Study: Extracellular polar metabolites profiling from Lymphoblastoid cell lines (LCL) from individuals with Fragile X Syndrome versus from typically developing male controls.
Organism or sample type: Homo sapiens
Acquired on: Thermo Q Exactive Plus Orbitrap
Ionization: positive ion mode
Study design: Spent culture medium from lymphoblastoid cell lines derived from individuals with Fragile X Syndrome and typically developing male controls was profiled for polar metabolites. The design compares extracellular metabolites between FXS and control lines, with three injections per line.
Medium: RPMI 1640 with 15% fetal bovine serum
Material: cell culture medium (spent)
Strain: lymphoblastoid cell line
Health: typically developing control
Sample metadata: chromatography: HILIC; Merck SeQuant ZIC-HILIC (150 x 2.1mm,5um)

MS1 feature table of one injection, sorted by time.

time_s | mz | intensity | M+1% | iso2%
641 | 174.112 | 3.0e4 | - | -
641 | 195.113 | 2.9e4 | - | -
642 | 153.138 | 3.4e4 | - | -
642 | 136.062 | 3.3e4 | - | -
644 | 142.938 | 2.5e5 | - | -
644 | 196.064 | 5.8e4 | - | -
644 | 284.869 | 4.8e4 | - | -
644 | 224.979 | 4.3e4 | - | -
644 | 174.131 | 3.0e4 | - | -
644 | 157.170 | 2.3e4 | - | -
645 | 214.098 | 7.8e4 | - | -
645 | 405.912 | 7.8e4 | - | -
645 | 388.180 | 4.2e4 | - | -
645 | 140.037 | 3.8e4 | - | -
645 | 160.097 | 3.0e4 | - | -
645 | 181.014 | 2.6e4 | - | -
647 | 267.173 | 2.1e5 | 13 | -
647 | 192.138 | 4.1e4 | - | -
647 | 215.094 | 3.4e4 | - | -
647 | 153.091 | 2.4e4 | - | -
648 | 140.118 | 2.3e5 | - | -
648 | 572.014 | 7.8e4 | - | -
648 | 212.084 | 4.7e4 | - | -
648 | 213.094 | 4.7e4 | - | -
648 | 257.152 | 4.4e4 | - | -
648 | 311.035 | 3.1e4 | - | -
648 | 104.037 | 2.5e4 | - | -
650 | 309.039 | 2.7e5 | - | -
650 | 452.064 | 1.5e5 | - | -
650 | 526.942 | 5.0e4 | - | -
650 | 258.109 | 4.9e4 | - | -
650 | 212.105 | 4.9e4 | - | -
650 | 212.103 | 4.5e4 | - | -
650 | 610.182 | 3.5e4 | - | -
650 | 176.092 | 2.9e4 | - | -
650 | 179.126 | 2.8e4 | - | -
650 | 503.866 | 2.8e4 | - | -
650 | 160.133 | 2.7e4 | - | -
650 | 197.153 | 2.4e4 | - | -
651 | 285.963 | 1.6e5 | - | -
651 | 595.089 | 6.1e4 | - | -
651 | 309.111 | 4.8e4 | - | -
651 | 237.945 | 3.9e4 | - | -
651 | 200.201 | 3.7e4 | - | -
651 | 181.988 | 2.9e4 | - | -
651 | 238.942 | 2.8e4 | - | -
651 | 738.111 | 2.5e4 | - | -
651 | 168.102 | 2.4e4 | - | -
653 | 91.123 | 9.7e4 | - | -
653 | 244.023 | 6.0e4 | - | -
653 | 475.140 | 5.1e4 | - | -
653 | 210.079 | 4.8e4 | - | -
653 | 186.112 | 3.5e4 | - | -
653 | 163.098 | 2.7e4 | - | -
653 | 181.122 | 2.6e4 | - | -
653 | 293.106 | 2.2e4 | - | -
653 | 203.183 | 2.1e4 | - | -
654 | 205.154 | 3.7e5 | - | -
654 | 236.947 | 4.9e4 | - | -
654 | 168.123 | 3.2e4 | - | -
654 | 141.113 | 3.1e4 | - | -
654 | 249.071 | 3.0e4 | - | -
656 | 332.115 | 2.1e5 | - | -
656 | 428.988 | 1.2e5 | - | -
656 | 202.997 | 8.7e4 | - | -
656 | 137.983 | 4.5e4 | - | -
656 | 406.993 | 2.9e4 | - | -
657 | 277.973 | 5.5e4 | - | -
657 | 715.036 | 3.6e4 | - | -
657 | 309.165 | 3.3e4 | - | -
657 | 119.090 | 3.3e4 | - | -
657 | 180.102 | 3.2e4 | - | -
657 | 169.097 | 2.8e4 | - | -
657 | 251.185 | 2.7e4 | - | -
657 | 401.868 | 2.5e4 | - | -
658 | 166.014 | 3.2e5 | - | -
658 | 138.055 | 1.5e5 | - | -
658 | 130.164 | 4.1e4 | - | -
658 | 279.969 | 3.4e4 | - | -
658 | 158.912 | 3.2e4 | - | -
658 | 122.060 | 3.1e4 | - | -
658 | 150.112 | 2.3e4 | - | -
658 | 176.143 | 2.0e4 | - | -
660 | 548.938 | 5.6e4 | - | -
660 | 138.102 | 3.0e4 | - | -
660 | 379.895 | 2.8e4 | - | -
660 | 167.107 | 2.6e4 | - | -
661 | 262.887 | 1.8e5 | - | -
661 | 167.081 | 9.6e4 | - | -
661 | 184.064 | 6.8e4 | - | -
661 | 87.100 | 4.2e4 | - | -
663 | 130.050 | 3.6e5 | - | -
663 | 183.965 | 5.0e4 | - | -
663 | 182.117 | 2.6e4 | - | -
663 | 146.117 | 2.4e4 | - | -
664 | 164.920 | 2.9e5 | - | -
664 | 164.128 | 1.3e5 | - | -
664 | 262.897 | 6.4e4 | - | -
664 | 224.979 | 4.6e4 | - | -
664 | 102.055 | 3.8e4 | - | -
664 | 314.268 | 3.5e4 | - | -
664 | 153.066 | 3.2e4 | - | -
664 | 113.060 | 2.8e4 | - | -
664 | 232.169 | 2.5e4 | - | -
666 | 289.980 | 1.3e5 | - | -
666 | 331.006 | 7.6e4 | - | -
666 | 147.113 | 7.5e4 | - | -
666 | 333.002 | 3.4e4 | - | -
666 | 311.962 | 2.9e4 | - | -
666 | 300.983 | 2.8e4 | - | -
666 | 123.080 | 2.7e4 | - | -
666 | 151.035 | 2.6e4 | - | -
667 | 203.006 | 1.6e5 | - | -
667 | 124.041 | 1.1e5 | - | -
667 | 236.998 | 9.8e4 | - | -
667 | 237.954 | 6.2e4 | - | -
667 | 291.975 | 5.7e4 | - | -
667 | 181.014 | 3.2e4 | - | -
667 | 309.127 | 2.7e4 | - | -
669 | 236.957 | 8.5e4 | - | -
669 | 182.084 | 3.6e4 | - | -
669 | 212.212 | 3.3e4 | - | -
669 | 130.155 | 2.9e4 | - | -
669 | 290.978 | 2.9e4 | - | -
669 | 205.004 | 2.9e4 | - | -
669 | 186.087 | 1.9e4 | - | -
669 | 146.092 | 1.8e4 | - | -
670 | 186.912 | 6.6e4 | - | -
670 | 223.954 | 5.6e4 | - | -
670 | 122.006 | 4.2e4 | - | -
670 | 284.888 | 4.0e4 | - | -
670 | 183.974 | 3.6e4 | - | -
670 | 709.512 | 3.4e4 | - | -
670 | 194.154 | 2.7e4 | - | -
670 | 242.907 | 2.7e4 | - | -
670 | 281.938 | 2.7e4 | - | -
670 | 322.873 | 2.6e4 | - | -
670 | 205.086 | 2.1e4 | - | -
670 | 146.165 | 1.8e4 | - | -
672 | 128.954 | 3.3e5 | - | -
672 | 164.930 | 3.0e5 | - | -
672 | 262.906 | 1.2e5 | - | -
672 | 220.925 | 8.4e4 | - | -
672 | 201.972 | 8.1e4 | - | -
672 | 144.927 | 4.7e4 | - | -
672 | 222.920 | 4.3e4 | - | -
672 | 382.865 | 4.0e4 | - | -
672 | 180.904 | 3.6e4 | - | -
672 | 186.944 | 3.6e4 | - | -
672 | 303.920 | 3.4e4 | - | -
672 | 120.972 | 3.3e4 | - | -
672 | 104.037 | 3.0e4 | - | -
672 | 188.129 | 2.4e4 | - | -
672 | 134.060 | 2.3e4 | - | -
672 | 121.076 | 2.2e4 | - | -
672 | 137.082 | 2.2e4 | - | -
672 | 126.103 | 2.1e4 | - | -
673 | 142.948 | 4.1e5 | - | -
673 | 89.108 | 4.1e4 | - | -
673 | 300.891 | 4.0e4 | - | -
673 | 88.079 | 3.7e4 | - | -
673 | 158.922 | 2.1e4 | - | -
675 | 238.952 | 3.4e4 | - | -
675 | 258.939 | 3.3e4 | - | -
675 | 153.091 | 2.6e4 | - | -
675 | 131.156 | 2.5e4 | - | -
676 | 206.190 | 2.5e4 | - | -
676 | 122.060 | 2.4e4 | - | -
676 | 124.938 | 2.4e4 | - | -
677 | 244.097 | 1.1e5 | - | -
677 | 88.078 | 6.7e4 | - | -
677 | 235.051 | 4.1e4 | - | -
677 | 79.022 | 3.4e4 | - | -
677 | 167.118 | 2.2e4 | - | -
677 | 89.073 | 2.0e4 | - | -
677 | 132.981 | 2.0e4 | - | -
677 | 129.139 | 2.0e4 | - | -
679 | 130.086 | 2.4e5 | - | -
679 | 159.100 | 4.4e4 | - | -
679 | 403.425 | 3.9e4 | - | -
679 | 394.996 | 3.1e4 | - | -
679 | 315.152 | 3.1e4 | - | -
679 | 136.112 | 3.0e4 | - | -
679 | 221.074 | 2.1e4 | - | -
680 | 116.090 | 2.3e5 | - | -
680 | 168.065 | 5.1e4 | - | -
680 | 229.009 | 3.9e4 | - | -
680 | 165.068 | 3.4e4 | - | -
680 | 373.001 | 3.0e4 | - | -
682 | 286.993 | 4.7e4 | - | -
682 | 117.067 | 4.5e4 | - | -
682 | 308.975 | 4.2e4 | - | -
682 | 261.121 | 2.7e4 | - | -
683 | 233.149 | 7.4e4 | - | -
683 | 253.043 | 5.9e4 | - | -
683 | 133.086 | 5.9e4 | - | -
683 | 349.130 | 3.5e4 | - | -
683 | 190.156 | 3.2e4 | - | -
683 | 154.122 | 3.1e4 | - | -
683 | 164.070 | 1.9e4 | - | -
